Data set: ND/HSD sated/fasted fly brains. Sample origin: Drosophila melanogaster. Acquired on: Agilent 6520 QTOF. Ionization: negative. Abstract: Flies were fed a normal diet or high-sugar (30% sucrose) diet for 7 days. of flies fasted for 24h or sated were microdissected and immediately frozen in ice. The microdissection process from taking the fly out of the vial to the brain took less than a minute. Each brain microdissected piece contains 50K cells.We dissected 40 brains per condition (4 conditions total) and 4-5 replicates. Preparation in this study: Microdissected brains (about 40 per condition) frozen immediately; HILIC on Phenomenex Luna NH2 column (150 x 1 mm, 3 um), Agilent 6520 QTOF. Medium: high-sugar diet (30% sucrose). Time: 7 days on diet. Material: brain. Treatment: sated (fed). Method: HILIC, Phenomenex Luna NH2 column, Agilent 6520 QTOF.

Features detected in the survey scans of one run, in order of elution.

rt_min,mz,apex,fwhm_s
21.16,186.987,7.7e2,5
21.18,272.880,2.0e3,12
21.18,157.123,1.7e3,98
21.18,311.903,8.8e2,50
21.20,176.933,1.9e3,23
21.21,192.903,2.2e3,79
21.25,577.822,7.6e2,32
21.26,255.233,1.1e3,60
21.26,374.856,8.9e2,52
21.26,233.045,7.1e2,10
21.28,152.933,9.4e2,12
21.28,350.858,8.8e2,23
21.30,306.079,1.2e3,18
21.30,490.807,8.5e2,9
21.33,439.874,9.7e2,72
21.33,579.813,9.2e2,21
21.33,285.098,8.4e2,8
21.33,235.918,7.8e2,17
21.33,137.029,7.5e2,16
21.36,275.017,2.4e3,10
21.36,412.824,2.1e3,55
21.36,457.831,8.3e2,48
21.38,176.929,1.5e3,7
21.38,519.846,7.1e2,45
21.40,270.882,2.2e3,28
21.40,306.075,1.4e3,11
21.40,552.817,1.2e3,46
21.41,272.879,1.9e3,24
21.41,214.915,1.6e3,34
21.41,134.972,1.2e3,117
21.41,248.972,9.9e2,43
21.41,318.886,9.8e2,31
21.43,114.926,1.4e3,50
21.43,432.828,9.6e2,27
21.43,520.847,8.9e2,37
21.43,350.853,7.9e2,13
21.45,254.908,1.3e3,49
21.45,176.981,1.2e3,48
21.45,233.045,9.6e2,27
21.45,364.889,9.6e2,28
21.45,353.857,9.5e2,66
21.45,656.793,9.1e2,29
21.45,490.798,9.0e2,15
21.45,171.138,8.5e2,75
21.45,416.869,8.3e2,70
21.46,456.831,2.3e3,43
21.46,374.852,9.6e2,19
21.46,691.976,8.4e2,92
21.48,354.854,1.1e3,78
21.48,442.870,7.6e2,27
21.50,458.830,9.2e2,53
21.50,176.043,7.9e2,10
21.53,288.911,1.7e3,46
21.53,594.776,9.5e2,48
21.55,380.904,1.3e3,7
21.55,212.912,1.1e3,70
21.55,254.960,9.3e2,12
21.56,314.887,9.6e2,12
21.58,742.067,8.5e2,9
21.61,386.987,1.1e3,17
21.61,196.923,1.1e3,8
21.61,457.835,7.6e2,7
21.61,171.140,7.2e2,22
21.63,417.097,2.2e3,16
21.63,416.099,8.3e2,7
21.65,534.944,1.7e3,25
21.65,586.925,9.4e2,13
21.65,293.995,9.3e2,15
21.66,179.029,2.5e3,12
21.66,270.880,2.2e3,9
21.66,89.044,1.3e3,11
21.66,450.949,1.3e3,20
21.66,176.043,8.7e2,15
21.66,125.024,7.8e2,13
21.66,219.021,7.3e2,9
21.68,152.046,1.9e3,11
21.68,457.969,1.1e3,18
21.68,121.131,1.1e3,6
21.68,380.902,8.8e2,11
21.68,431.114,8.7e2,12
21.70,90.020,1.5e3,13
21.70,259.921,1.4e3,89
21.70,508.945,1.3e3,13
21.70,150.940,1.3e3,10
21.70,234.990,1.0e3,11
21.70,302.013,9.7e2,16
21.70,219.018,7.9e2,9
21.71,71.034,7.1e2,11
21.73,184.985,2.4e3,17
21.73,371.974,2.0e3,15
21.73,455.970,1.4e3,23
21.75,458.966,1.0e3,17
21.78,141.014,7.4e2,11
21.80,254.906,1.5e3,50
21.80,519.846,8.2e2,22
21.80,285.045,7.3e2,34
21.81,176.931,1.7e3,10
21.81,129.020,1.4e3,16
21.81,212.915,9.5e2,9
21.83,380.902,1.2e3,24
21.83,458.829,8.0e2,16
21.85,150.936,1.2e3,5
21.86,413.824,7.7e2,10
21.86,330.847,7.5e2,16
21.90,167.026,8.3e2,7
21.91,165.135,1.1e3,25
21.91,321.220,1.0e3,31
21.93,192.904,2.1e3,25
21.93,416.873,9.3e2,31
21.95,439.870,1.2e3,9
21.95,314.891,9.6e2,17
21.95,306.074,8.7e2,12
21.96,580.818,7.8e2,14
22.00,339.895,7.2e2,8
22.00,417.092,7.0e2,12
22.01,314.896,1.0e3,29
22.01,458.826,8.7e2,5
22.01,167.023,7.7e2,19
22.01,332.891,7.6e2,8
22.01,399.864,7.5e2,47
22.01,983.998,7.0e2,30
22.03,499.843,7.3e2,24
22.05,536.807,1.5e3,29
22.05,176.930,1.4e3,11
22.05,416.867,9.6e2,12
22.05,152.931,8.0e2,41
22.06,288.911,2.3e3,51
22.06,253.019,7.4e2,18
22.06,174.059,7.2e2,13
22.06,339.893,7.1e2,30
22.08,208.070,9.4e2,56
22.10,196.914,1.2e3,16
22.10,254.956,1.2e3,31
22.10,519.851,1.0e3,29
22.10,295.887,7.9e2,12
22.11,330.902,1.4e3,43
22.11,458.833,9.4e2,15
22.11,287.911,8.4e2,31
22.15,479.887,2.4e3,12
22.15,149.968,2.1e3,11
22.15,557.860,9.6e2,12
22.16,196.926,1.1e3,10
22.16,383.899,9.0e2,11
22.16,497.896,8.9e2,16
22.16,419.920,8.5e2,10
22.18,227.945,2.5e3,10
22.18,260.922,1.2e3,17
22.20,235.918,7.5e2,40
22.21,557.866,9.4e2,13
22.21,402.907,7.5e2,12
22.21,480.883,7.4e2,11
22.23,143.111,7.1e2,10
22.30,416.868,8.8e2,7
22.31,165.135,9.3e2,74
22.31,233.045,8.9e2,26
22.33,260.919,1.3e3,75
22.33,413.857,9.5e2,14
22.33,253.021,7.8e2,19
22.35,176.981,9.4e2,21
22.36,257.925,2.2e3,91
22.36,595.786,7.2e2,11
22.41,372.966,1.0e3,7
22.41,94.981,9.8e2,41
22.43,301.016,9.2e2,9
22.46,413.862,1.0e3,9
22.46,477.835,9.1e2,33
22.46,253.018,7.7e2,23
22.48,196.910,1.3e3,22
22.50,612.784,1.2e3,55
22.50,656.792,1.1e3,50
22.50,313.897,7.5e2,15
22.51,150.938,1.3e3,54
22.51,596.809,9.8e2,24
22.51,332.884,7.5e2,29
22.53,272.882,1.5e3,23
22.53,339.895,9.0e2,26
22.53,379.909,7.7e2,39
22.53,287.915,7.4e2,24
22.55,577.819,1.2e3,51
22.55,432.829,9.4e2,40
22.55,691.974,9.4e2,39
22.55,655.796,7.1e2,37
22.56,456.966,8.0e2,21
22.58,374.855,1.1e3,57
22.60,270.884,2.3e3,13
22.60,275.879,8.9e2,17
22.63,138.939,1.9e3,232
22.63,595.782,8.5e2,10
22.63,313.896,8.3e2,8
22.63,270.931,7.5e2,13
22.65,413.823,1.2e3,10
22.65,186.976,1.2e3,49
22.65,372.969,8.4e2,55
22.65,143.106,7.0e2,9
22.66,252.923,2.2e3,100
22.66,314.893,1.3e3,23
22.66,463.022,9.4e2,12
22.66,276.931,7.3e2,20
22.68,430.830,1.6e3,8
22.68,318.889,1.6e3,62
